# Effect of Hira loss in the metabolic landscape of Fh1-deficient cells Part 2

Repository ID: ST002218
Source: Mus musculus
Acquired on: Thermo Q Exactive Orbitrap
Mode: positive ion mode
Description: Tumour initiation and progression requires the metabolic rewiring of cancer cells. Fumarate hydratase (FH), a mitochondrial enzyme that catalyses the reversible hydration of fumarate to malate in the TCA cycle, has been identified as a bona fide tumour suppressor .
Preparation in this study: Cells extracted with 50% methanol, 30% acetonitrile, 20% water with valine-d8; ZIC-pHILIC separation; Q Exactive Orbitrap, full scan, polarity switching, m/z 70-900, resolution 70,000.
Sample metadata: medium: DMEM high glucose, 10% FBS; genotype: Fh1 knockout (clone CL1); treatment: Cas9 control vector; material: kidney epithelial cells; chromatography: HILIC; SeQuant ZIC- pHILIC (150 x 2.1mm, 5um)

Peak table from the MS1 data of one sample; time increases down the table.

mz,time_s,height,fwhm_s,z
98.984,546,6.2e5,11,-
385.128,546,5.8e5,16,-
339.621,546,4.2e5,24,-
160.097,546,2.9e5,63,-
157.097,546,2.6e5,59,-
234.065,546,2.5e5,13,-
369.152,546,2.1e5,21,-
461.139,546,2.0e5,28,-
252.048,546,1.9e5,34,-
472.240,546,1.7e5,17,-
234.067,546,1.7e5,13,-
505.143,546,1.6e5,6,-
361.222,546,1.3e5,50,-
193.095,548,1.2e6,30,-
148.097,548,9.0e5,15,-
275.103,548,8.7e5,31,-
424.186,548,3.9e5,55,-
191.110,548,3.7e5,58,-
398.239,548,1.4e5,12,-
414.140,548,1.3e5,19,-
382.200,549,6.8e5,47,-
102.091,549,5.9e5,201,-
212.072,549,2.4e5,11,-
154.086,549,1.8e5,15,-
193.082,549,1.8e5,15,-
101.107,549,1.2e5,9,-
168.077,550,4.5e5,12,-
228.123,550,3.6e5,64,-
332.005,550,3.4e5,76,-
212.132,550,2.0e5,14,-
786.599,550,1.7e5,6,-
354.035,550,1.6e5,16,-
300.201,550,1.6e5,72,-
107.070,550,1.5e5,19,-
432.233,550,1.4e5,11,-
438.178,550,1.3e5,19,-
245.149,550,1.3e5,7,-
212.087,551,1.3e6,26,-
120.060,551,1.0e6,15,-
84.044,551,9.6e5,6,-
